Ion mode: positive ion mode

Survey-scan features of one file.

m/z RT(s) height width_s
100.378 451 7.6e0 8
100.452 452 8.7e0 9
195.918 452 8.1e0 13
100.955 453 2.5e1 13
496.207 453 5.1e0 9
146.959 454 1.2e1 7
189.924 455 1.6e1 6
223.989 456 1.5e1 13
303.869 456 1.4e1 13
211.429 456 9.7e0 17
159.968 457 1.9e1 14
306.886 457 1.7e1 8
144.962 457 1.1e1 7
103.962 457 1.1e1 13
185.924 458 2.6e1 55
313.898 458 1.4e1 13
183.927 458 1.2e1 12
108.907 458 8.1e0 12
408.993 458 8.1e0 6
109.968 459 2.1e1 22
391.284 459 1.5e1 17
223.984 459 1.4e1 28
102.091 459 1.2e1 10
161.965 459 9.1e0 11
357.777 459 5.1e0 10
241.878 460 2.4e1 8
111.519 460 2.3e1 8
297.877 460 9.1e0 6
165.986 460 8.6e0 8
131.975 460 6.1e0 7
106.518 460 6.1e0 16
142.992 461 2.5e1 10
126.968 461 1.8e1 47
188.974 461 9.1e0 7
153.959 462 1.6e1 8
124.958 463 1.8e1 24
118.960 463 1.5e1 12
100.075 463 1.0e1 8
160.956 463 6.1e0 8
236.935 464 1.2e1 7
293.880 464 1.1e1 7
101.111 464 8.8e0 8
149.026 465 7.1e0 12
121.959 465 6.1e0 10
185.984 466 2.5e1 20
119.957 466 2.2e1 15
165.981 466 1.3e1 11
155.004 467 2.6e1 19
179.070 467 8.1e0 9
159.963 468 2.0e1 9
119.961 468 1.5e1 17
294.877 468 7.1e0 9
293.889 468 6.1e0 4
241.885 469 2.5e1 7
185.921 469 2.3e1 11
110.978 469 1.1e1 23
101.146 469 7.1e0 5
154.999 470 2.2e1 11
116.969 470 1.9e1 17
281.049 470 1.1e1 10
445.761 470 8.1e0 5
284.906 471 1.0e1 19
100.569 471 8.8e0 14
156.963 472 1.6e1 9
297.081 473 1.9e1 27
149.932 473 1.4e1 9
147.930 474 1.1e1 12
562.139 474 9.1e0 11
113.014 474 8.1e0 8
298.862 475 1.3e1 14
112.516 475 1.2e1 11
100.361 475 8.5e0 5
153.959 476 2.1e1 12
245.881 476 1.7e1 20
103.962 476 1.4e1 9
223.056 476 7.1e0 5
117.935 477 1.7e1 6
313.903 477 1.3e1 16
265.868 477 1.1e1 10
185.988 478 2.3e1 18
155.971 478 1.2e1 13
254.893 481 5.3e0 6
100.321 482 8.1e0 7
119.954 483 1.6e1 9
236.940 483 1.5e1 15
128.032 483 8.1e0 9
201.009 483 7.1e0 6
521.119 484 1.8e1 6
518.123 484 1.3e1 10
153.123 484 1.2e1 42
285.909 484 5.1e0 5
142.961 485 1.8e1 11
300.857 485 1.7e1 13
301.856 485 1.4e1 6
253.859 485 1.1e1 8
102.089 485 8.1e0 6
158.003 486 2.1e1 36
109.970 486 2.0e1 28
124.959 486 1.7e1 14
111.969 486 1.4e1 6
100.959 487 2.7e1 12
146.958 487 1.3e1 17
244.884 488 1.3e1 7
215.888 488 6.1e0 10
308.890 488 5.4e0 6
179.993 489 6.3e0 12
408.991 490 2.3e1 15
272.875 490 1.7e1 9
482.221 491 2.5e1 14
267.896 491 2.4e1 12
149.936 491 2.3e1 12
188.985 492 8.0e0 10
266.889 492 6.7e0 6
201.010 493 1.1e1 6
100.079 493 1.0e1 7
263.887 493 9.1e0 11
100.366 493 7.1e0 17
149.021 493 6.1e0 10
102.953 495 1.5e1 9
155.971 495 1.4e1 9
281.055 495 1.2e1 5
131.972 496 8.1e0 5
293.880 498 9.1e0 7
149.933 499 2.2e1 12
108.905 499 1.0e1 10
228.193 500 2.4e1 11
116.963 500 2.4e1 10
128.036 500 5.1e0 8
118.963 501 1.3e1 21
161.965 502 1.2e1 12
211.427 502 1.1e1 12
133.931 502 7.1e0 16
184.924 503 2.6e1 19
102.506 503 2.1e1 68
297.081 503 1.6e1 13
106.906 503 9.1e0 23
100.960 504 2.3e1 8
245.878 504 1.9e1 16
103.962 504 1.3e1 22
265.869 504 1.1e1 16
111.969 505 1.5e1 16
250.856 505 1.0e1 10
101.236 505 8.2e0 8
135.972 506 2.3e1 33
119.958 506 2.1e1 20
109.965 506 1.5e1 7
178.992 507 2.4e1 35
142.963 507 1.9e1 11
153.126 507 9.1e0 13
171.146 507 9.1e0 19
102.951 507 8.1e0 5
410.788 507 8.1e0 10
102.093 507 8.0e0 10
281.053 508 8.7e0 6
183.922 509 1.5e1 13
174.957 509 6.6e0 14
153.959 510 2.1e1 32
100.955 510 1.9e1 9
101.072 510 1.3e1 12
110.973 510 1.1e1 10
236.939 510 1.0e1 16
147.933 511 2.2e1 11
308.887 511 8.1e0 10
149.931 513 1.8e1 9
188.978 513 1.0e1 6
476.199 513 9.1e0 5
100.237 513 9.1e0 13
161.972 513 8.1e0 28
223.062 514 2.4e1 13
245.884 514 2.3e1 8
113.014 514 1.7e1 8
102.009 514 1.1e1 27
171.146 515 9.1e0 19
158.002 516 1.9e1 6
223.990 516 1.0e1 15
149.938 517 1.8e1 8
106.907 518 9.1e0 11
258.886 520 2.3e1 12
189.927 521 1.7e1 9
158.006 521 1.4e1 5
244.890 521 1.2e1 12
387.176 522 1.2e1 12
291.879 522 1.0e1 9
110.976 523 1.7e1 7
126.969 523 1.6e1 15
577.210 523 7.1e0 8
108.515 524 2.0e1 35
298.860 524 1.7e1 13
153.128 524 1.2e1 12
121.956 524 5.1e0 20
231.951 524 4.1e0 10
100.338 525 1.0e1 4
260.886 526 1.5e1 17
102.087 526 4.1e0 7
297.084 527 2.1e1 13
181.928 527 2.1e1 13
153.960 527 1.8e1 6
111.520 527 1.7e1 12
112.519 527 1.2e1 4
211.427 528 8.1e0 15
109.511 528 7.1e0 17
391.286 530 1.2e1 6
124.957 531 1.7e1 19
147.954 531 1.4e1 8
223.993 531 1.1e1 6
188.974 532 6.9e0 7
149.989 532 6.1e0 10
184.925 533 2.5e1 22
155.007 533 1.8e1 12
293.881 533 7.8e0 5
103.962 534 1.1e1 21
128.027 534 9.6e0 8
171.149 534 4.1e0 7
133.931 535 9.1e0 9
119.959 537 2.3e1 26
109.968 537 2.1e1 34
410.790 537 1.1e1 7
189.923 537 1.1e1 8
663.215 538 1.3e1 15
174.959 538 1.1e1 4
100.230 539 8.4e0 15
245.881 540 2.0e1 16
189.926 540 1.6e1 13
178.994 541 2.0e1 7
100.963 541 1.9e1 7
155.974 541 1.0e1 12
111.973 541 9.1e0 5
110.958 542 1.4e1 6
355.156 542 7.9e0 4
158.003 543 1.9e1 34
355.100 543 1.6e1 7
410.168 543 1.3e1 6
195.993 543 5.1e0 7
185.924 544 2.6e1 14
135.973 544 2.5e1 20
124.960 544 1.8e1 18
265.868 544 1.8e1 10
183.927 544 1.7e1 5
147.065 544 1.6e1 4
159.964 545 2.1e1 33
110.977 545 1.0e1 15
133.931 545 8.1e0 9
149.935 546 2.1e1 30
116.967 546 1.7e1 11
211.426 546 1.0e1 6
100.863 546 9.1e0 7
106.907 546 7.1e0 8
698.252 547 1.3e1 11
149.026 547 1.2e1 12
250.859 547 1.0e1 8
262.880 547 9.9e0 12
145.927 548 2.3e1 10
101.071 548 2.1e1 10
488.103 548 1.2e1 8
101.099 548 1.0e1 14
293.879 548 9.5e0 7
223.048 549 2.2e1 13
242.888 549 1.2e1 12
100.926 549 1.0e1 8
289.837 549 9.1e0 5
133.931 549 8.1e0 9
204.978 550 2.0e1 7
513.056 551 2.0e1 7
273.013 551 1.4e1 8
222.545 551 1.3e1 13
103.959 551 1.2e1 8
128.031 551 1.1e1 22
129.057 551 6.1e0 11
102.091 552 2.1e1 17
415.130 552 2.0e1 8
326.037 552 1.8e1 8
251.026 552 1.7e1 7
127.038 552 1.0e1 10
593.020 552 8.1e0 11
791.369 553 1.6e1 7
455.215 553 1.1e1 11
472.256 553 1.0e1 10
223.551 553 9.1e0 7
589.022 554 2.3e1 14
588.026 554 1.4e1 9
223.985 555 1.6e1 24
260.884 555 1.3e1 7
183.924 555 1.1e1 9
153.129 555 1.0e1 12
161.968 555 8.1e0 9
114.071 555 5.1e0 7
108.962 556 2.6e1 144
145.927 556 2.0e1 7
297.087 556 1.5e1 8
144.988 556 9.0e0 8
111.519 557 1.4e1 11
149.983 557 5.1e0 11
126.968 558 1.4e1 7
111.972 558 1.4e1 10
100.068 558 9.1e0 9
165.984 558 8.1e0 8
178.990 559 2.5e1 33
181.926 559 2.2e1 7
144.961 560 1.3e1 7
313.904 560 9.8e0 10
127.971 560 6.1e0 5
142.991 561 2.6e1 30
291.889 561 1.5e1 3
102.012 561 1.1e1 11
252.863 561 1.0e1 10
118.965 562 1.3e1 7
297.076 563 1.9e1 6
189.924 564 1.5e1 6
298.857 564 9.1e0 6
174.959 564 8.7e0 9
153.959 565 2.0e1 13
183.927 565 1.4e1 11
211.428 565 1.0e1 13
391.282 566 1.7e1 7
242.885 566 1.3e1 18
101.174 566 5.1e0 6
223.990 567 1.0e1 6
106.908 567 8.7e0 7
116.967 568 2.1e1 15
256.298 568 1.3e1 7
165.981 568 1.1e1 8
108.960 569 2.0e1 14
260.884 569 1.1e1 8
102.086 569 1.0e1 8
133.929 569 7.2e0 11
250.862 570 1.7e1 9
260.888 570 1.6e1 32
142.987 571 2.3e1 9
178.991 571 1.8e1 11
109.967 571 1.3e1 6
102.013 571 1.0e1 8
100.221 572 8.9e0 12
108.906 572 6.1e0 8
181.925 573 2.3e1 18
126.970 573 1.4e1 7
261.851 573 8.1e0 5
102.124 573 6.1e0 5
111.519 574 1.7e1 11
155.971 574 1.1e1 19
106.518 575 7.1e0 11
177.051 575 7.1e0 28
110.017 575 5.1e0 7
149.993 575 5.1e0 10
153.121 576 1.0e1 11
201.007 576 9.1e0 7
387.182 577 1.3e1 4
146.966 577 8.1e0 8
101.071 578 2.1e1 23
187.972 578 1.2e1 9
171.152 578 8.0e0 13
153.959 579 2.0e1 9
126.965 579 1.5e1 13
265.898 579 8.6e0 9
100.099 579 5.1e0 6
211.428 581 1.1e1 8
179.066 581 7.1e0 11
147.940 582 2.6e1 7
391.277 582 1.4e1 17
412.782 582 6.1e0 10
109.972 583 1.6e1 8
111.969 583 1.5e1 6
103.963 583 1.2e1 17
236.942 583 1.0e1 13
165.985 583 8.1e0 11
121.960 583 6.1e0 33
100.404 584 7.1e0 7
108.963 585 1.7e1 12
118.963 585 1.1e1 15
391.801 585 6.9e0 7
179.994 585 5.1e0 8
202.426 585 4.1e0 10
117.932 586 1.3e1 12
102.127 586 5.1e0 9
185.928 587 2.3e1 7
250.869 587 1.2e1 9
387.176 587 6.1e0 8
159.966 588 1.5e1 15
201.000 589 1.2e1 9
295.888 590 1.0e1 12
101.068 591 1.5e1 12
236.933 591 1.1e1 10
326.855 591 5.1e0 7
119.961 592 1.6e1 19
144.959 592 7.1e0 6
153.961 593 2.0e1 7
108.517 593 1.4e1 8
144.981 593 1.2e1 7
256.910 593 9.8e0 14
185.919 594 2.7e1 8
267.891 594 2.1e1 10
109.969 594 1.4e1 12
301.865 594 9.1e0 7
179.989 594 8.1e0 5
128.954 595 2.4e1 7
153.126 595 1.9e1 16
207.158 595 5.1e0 11
245.881 596 2.2e1 9
101.096 596 1.0e1 14
109.510 596 8.1e0 9
147.939 597 2.3e1 10
